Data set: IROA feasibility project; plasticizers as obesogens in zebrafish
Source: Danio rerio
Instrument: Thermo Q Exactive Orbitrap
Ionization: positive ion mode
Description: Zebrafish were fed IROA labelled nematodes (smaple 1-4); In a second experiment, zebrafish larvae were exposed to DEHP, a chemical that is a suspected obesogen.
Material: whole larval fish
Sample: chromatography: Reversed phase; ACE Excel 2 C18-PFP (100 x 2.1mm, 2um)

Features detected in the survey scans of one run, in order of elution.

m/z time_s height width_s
226.057 213 6.7e4 5
148.026 214 2.3e5 5
182.067 214 9.4e4 5
130.017 214 6.6e4 269
139.022 214 4.8e4 4
90.977 214 1.0e5 33
131.534 216 5.2e4 5
169.047 216 1.5e5 5
101.060 216 1.1e5 6
147.065 217 1.0e5 5
122.528 217 5.2e4 5
164.092 217 4.5e4 5
99.003 224 7.7e4 225
88.076 224 1.1e5 9
88.525 225 1.1e5 314
232.128 227 6.1e4 5
159.545 227 1.1e5 5
136.543 227 9.7e4 5
318.082 227 7.3e4 5
155.016 228 5.8e4 5
113.038 229 1.5e5 5
88.076 229 1.1e5 2
88.076 231 1.1e5 1
192.159 231 1.0e5 8
307.082 233 9.5e4 7
81.014 234 5.1e4 72
145.000 235 5.1e4 198
88.076 237 1.1e5 13
129.020 247 5.4e4 280
139.036 249 4.2e4 5
99.044 249 7.4e4 7
173.078 252 3.2e5 6
151.096 252 1.3e5 6
88.076 254 1.1e5 6
163.965 256 4.4e4 240
125.003 258 5.7e4 184
137.987 258 1.2e5 309
102.518 258 4.5e4 219
79.520 260 9.0e4 45
90.977 263 9.8e4 17
88.076 264 1.0e5 6
88.076 267 1.1e5 4
126.998 270 4.9e4 203
79.520 270 8.0e4 7
88.076 276 1.1e5 17
161.969 281 9.9e4 287
79.520 284 8.5e4 83
200.972 284 6.5e4 260
88.076 289 1.1e5 6
97.008 289 4.5e4 203
160.973 290 4.9e4 197
81.014 292 5.0e4 34
90.020 294 7.5e4 260
88.076 297 1.0e5 2
146.029 300 6.0e4 191
88.076 301 1.1e5 17
105.003 301 5.8e4 183
148.977 307 3.0e5 414
120.981 307 1.8e5 183
116.966 307 1.7e5 228
162.007 307 1.1e5 192
190.002 307 5.7e4 183
90.977 309 1.0e5 45
166.986 313 7.0e4 129
189.123 317 4.2e4 7
210.062 318 4.5e4 7
236.077 319 2.9e5 7
255.093 319 1.4e5 7
176.542 319 8.8e4 6
338.041 319 8.5e4 7
276.070 319 3.3e5 6
167.034 320 2.2e5 7
155.526 320 1.1e5 7
175.021 320 7.1e4 7
167.977 325 1.1e5 331
90.977 333 1.0e5 8
107.033 334 4.2e4 157
187.554 337 5.4e4 7
152.071 337 3.7e5 7
183.988 339 8.2e4 332
82.537 339 1.3e5 5
184.985 340 2.4e5 336
126.027 341 5.5e4 157
186.980 344 9.2e4 322
150.014 345 1.4e5 363
83.022 345 2.9e5 10
90.977 346 1.1e5 12
81.014 347 5.1e4 36
88.076 348 1.2e5 35
211.002 348 6.3e4 42
151.035 349 1.6e5 115
247.128 351 5.5e4 5
81.014 351 5.0e4 1
122.547 353 5.5e4 1
83.037 353 4.6e4 4
311.123 354 5.9e4 4
90.977 355 1.1e5 7
83.022 356 1.8e5 8
134.045 356 1.3e5 47
88.076 356 1.1e5 5
83.536 357 6.4e4 14
79.520 358 8.6e4 10
229.154 359 5.3e4 3
224.127 359 5.3e4 14
189.123 360 6.1e4 3
83.536 361 7.0e4 2
88.521 361 5.8e4 56
90.504 362 5.3e4 24
208.047 362 2.4e5 3
202.179 362 2.1e5 2
209.054 362 9.1e4 3
210.062 362 5.4e4 3
115.039 363 4.3e4 5
122.547 363 7.2e4 1
90.550 363 5.0e4 11
82.022 363 4.8e4 6
81.014 364 5.5e4 24
83.536 365 7.0e4 5
157.083 365 9.2e4 4
271.104 365 6.3e4 3
138.043 365 2.5e5 3
408.149 365 2.3e5 2
537.166 365 2.0e5 2
353.039 365 1.0e5 3
154.021 365 7.2e4 2
327.141 365 5.2e4 3
307.043 366 2.4e5 3
163.026 366 2.4e5 2
174.534 366 1.7e5 3
314.145 366 9.8e4 3
108.536 366 9.1e4 1
133.049 366 6.7e4 3
371.050 366 5.6e4 2
257.045 366 5.2e4 2
315.092 366 5.0e4 3
77.999 367 4.3e4 13
124.076 367 8.1e4 3
85.076 368 7.5e4 17
83.037 368 5.8e4 12
90.548 368 5.9e4 7
318.053 370 6.1e4 2
77.999 370 5.0e4 3
183.062 370 1.5e5 3
125.060 371 1.7e5 3
143.070 371 7.2e4 3
161.081 371 5.5e4 3
129.536 371 9.1e4 3
119.001 371 7.8e4 48
92.522 371 2.3e5 39
239.102 372 8.7e4 2
79.520 372 7.9e4 10
131.974 372 6.2e4 78
195.110 373 8.1e4 3
156.102 373 8.2e4 3
173.129 373 5.6e4 3
122.547 373 4.3e4 8
241.155 374 5.5e4 5
306.081 374 2.5e5 3
156.138 374 3.5e5 3
89.507 374 9.4e4 13
162.002 375 6.7e4 95
164.994 375 8.4e4 103
190.993 375 7.8e4 114
77.999 375 6.3e4 3
187.623 375 4.6e4 3
223.565 375 4.2e4 2
161.003 375 7.8e4 96
89.507 376 1.0e5 2
83.536 376 9.4e4 14
170.100 376 6.6e4 2
75.055 376 5.4e4 57
194.088 376 3.2e5 2
131.049 376 2.6e5 3
109.074 376 1.9e5 3
173.103 376 1.1e5 3
250.038 376 1.1e5 3
177.957 376 9.8e4 61
84.081 376 8.0e4 6
113.069 376 6.8e4 2
172.957 376 5.5e4 72
155.079 376 2.6e5 3
103.054 376 2.3e5 3
125.097 376 2.1e5 3
137.069 376 1.5e5 3
108.536 376 7.2e4 4
77.038 376 6.7e4 3
163.997 376 4.7e4 74
79.520 376 7.5e4 1
91.054 376 6.3e4 1
113.963 377 3.0e5 100
131.081 377 3.0e5 46
129.066 377 9.2e4 56
107.049 377 8.7e4 3
256.058 377 7.6e4 3
100.529 377 6.2e4 4
111.541 377 5.6e4 3
76.039 377 5.2e4 281
165.863 377 5.2e4 2
210.050 377 4.4e4 2
108.517 377 5.8e4 6
90.549 377 5.3e4 9
81.014 377 7.4e4 8
118.123 377 1.7e5 5
143.040 378 1.4e5 111
90.020 378 4.6e4 22
191.139 378 6.1e4 2
224.041 378 5.7e4 2
90.503 378 6.3e4 17
87.004 380 4.3e4 77
83.037 380 7.5e4 5
87.092 380 6.2e4 49
180.088 380 4.6e4 2
362.156 381 1.2e5 2
275.074 381 9.8e4 2
122.547 382 2.5e5 1
228.133 382 4.7e4 3
187.554 383 5.8e4 2
102.055 383 8.2e4 78
212.091 384 2.5e5 2
152.056 384 1.6e5 2
268.104 384 9.6e4 2
77.999 384 5.9e4 9
323.069 385 4.3e4 2
271.049 386 8.8e4 2
229.072 386 5.9e4 2
503.145 386 5.7e4 2
124.037 386 4.4e4 65
113.060 386 9.0e4 14
83.037 388 6.3e4 3
157.083 388 3.3e5 4
185.627 389 2.4e5 5
83.037 389 6.2e4 7
90.550 389 5.5e4 5
370.245 389 5.0e4 5
241.104 389 4.7e4 3
287.076 390 9.3e4 2
77.999 390 6.6e4 2
219.125 390 2.0e5 3
212.111 390 9.3e4 2
123.080 391 1.3e5 11
189.123 391 4.3e4 2
239.102 391 2.4e5 2
99.014 392 1.1e5 89
220.116 392 6.3e4 2
77.999 392 5.7e4 3
228.133 392 1.1e5 2
140.107 393 8.9e4 11
285.082 394 1.0e5 2
153.041 394 7.5e4 2
287.076 396 1.2e5 2
90.521 396 7.0e4 3
124.087 397 1.5e5 91
159.113 397 7.9e4 2
116.546 397 3.5e5 3
107.541 397 3.5e5 3
128.054 397 3.3e5 3
150.049 397 1.3e5 2
242.099 397 9.8e4 2
201.043 397 9.1e4 3
159.054 397 7.1e4 2
98.536 397 6.8e4 3
119.551 397 5.8e4 3
139.562 397 5.5e4 3
118.030 397 4.6e4 3
110.044 397 4.3e4 3
170.544 398 1.3e5 2
228.133 398 8.6e4 2
115.075 398 7.5e4 3
265.079 398 5.8e4 2
295.073 398 4.4e4 1
182.052 398 6.7e4 2
216.099 398 5.9e4 5
246.144 398 4.3e4 3
117.055 398 4.3e4 2
85.076 398 1.2e5 62
134.045 399 2.8e5 2
212.149 399 2.3e5 2
126.044 399 9.7e4 2
279.074 399 7.9e4 1
166.122 399 7.2e4 9
83.536 399 8.9e4 14
307.079 400 6.9e4 2
232.128 400 1.9e5 2
224.110 400 8.7e4 2
83.037 400 6.5e4 7
128.118 401 4.8e4 51
339.193 401 4.8e4 2
210.062 401 2.9e5 2
154.027 401 7.0e4 2
299.082 402 1.6e5 2
244.129 402 2.2e5 2
236.110 402 9.7e4 2
250.093 403 5.6e4 2
77.999 404 6.3e4 12
147.076 404 7.7e4 2
90.550 404 6.3e4 6
100.076 404 4.9e4 21
228.133 404 4.8e4 2
367.149 405 8.8e4 2
234.123 405 8.3e4 5
189.076 405 4.7e4 2
171.065 405 4.4e4 3
303.166 405 6.5e4 2
244.129 406 2.3e5 2
236.110 406 1.1e5 2
211.094 406 5.6e4 9
393.086 407 6.0e4 2
283.086 407 5.4e4 2
247.167 407 1.1e5 22
83.037 408 6.8e4 7
159.065 408 7.1e4 3
100.510 409 1.5e5 93
240.105 409 1.9e5 2
237.087 409 5.2e4 2
247.120 409 4.6e4 2
189.123 409 3.2e5 2
157.083 409 3.1e5 2
180.159 409 5.3e4 2
135.102 409 3.5e5 2
77.999 409 6.1e4 6
90.506 409 6.0e4 3
219.711 410 5.3e4 9
215.655 411 8.8e4 2
165.113 411 6.6e4 3
170.117 411 6.3e4 2
187.094 411 4.5e4 2
89.507 411 1.5e5 42
83.536 411 8.6e4 16
90.521 411 7.9e4 3
228.133 412 7.6e4 2
96.526 412 4.8e4 65
77.999 412 6.6e4 42
180.102 412 4.2e4 2
104.070 413 5.5e4 4
124.112 413 4.2e4 5
224.110 413 7.6e4 2
232.128 413 1.6e5 2
122.097 414 1.5e5 5
129.055 414 7.8e4 3
111.044 414 2.2e5 2
210.112 414 1.2e5 11
239.048 415 4.5e4 2
186.956 415 1.3e5 141
167.034 416 5.0e4 2
237.084 416 1.4e5 2
258.059 416 4.8e4 2
83.536 417 8.7e4 2
179.550 417 1.5e5 2
156.534 417 9.2e4 2
83.037 417 7.3e4 18
240.109 417 6.6e4 2
276.048 417 6.4e4 2
322.045 417 6.3e4 2
147.529 417 4.7e4 2
295.128 417 2.4e5 2
83.536 418 8.7e4 5
90.503 418 7.3e4 19
311.122 419 1.2e5 2
123.049 420 4.3e4 1
296.097 420 3.2e5 2
176.531 420 1.8e5 2
318.079 420 1.5e5 2
173.129 420 6.4e4 2
224.127 420 6.4e4 2
178.123 422 2.3e5 10
168.065 422 8.3e4 2
111.044 422 1.1e5 2
90.521 422 8.6e4 6
129.055 423 1.3e5 2
134.037 423 1.1e5 2
122.528 423 1.0e5 2
101.060 423 6.5e4 3
147.065 423 4.5e4 2
134.044 423 2.2e5 2
152.947 424 4.6e4 77
256.175 424 2.8e5 2
284.207 424 1.4e5 2
90.503 424 7.8e4 9
139.052 424 7.1e4 2
83.536 425 7.9e4 2
136.073 425 1.9e5 3
126.039 425 7.3e4 3
73.532 425 5.0e4 47
123.536 425 4.9e4 2
113.060 425 3.1e5 2
97.515 425 1.2e5 100
208.133 425 1.0e5 4
223.108 426 9.1e4 2
90.548 427 7.6e4 41
186.019 427 5.2e4 66
99.513 427 3.2e5 235
269.058 428 4.4e4 2
83.536 429 8.4e4 5
90.550 429 7.4e4 5
141.807 429 6.5e4 10
212.206 429 6.2e4 12
145.035 430 3.5e5 185
74.060 430 1.0e5 61
184.096 431 1.9e5 2
138.091 433 6.1e4 2
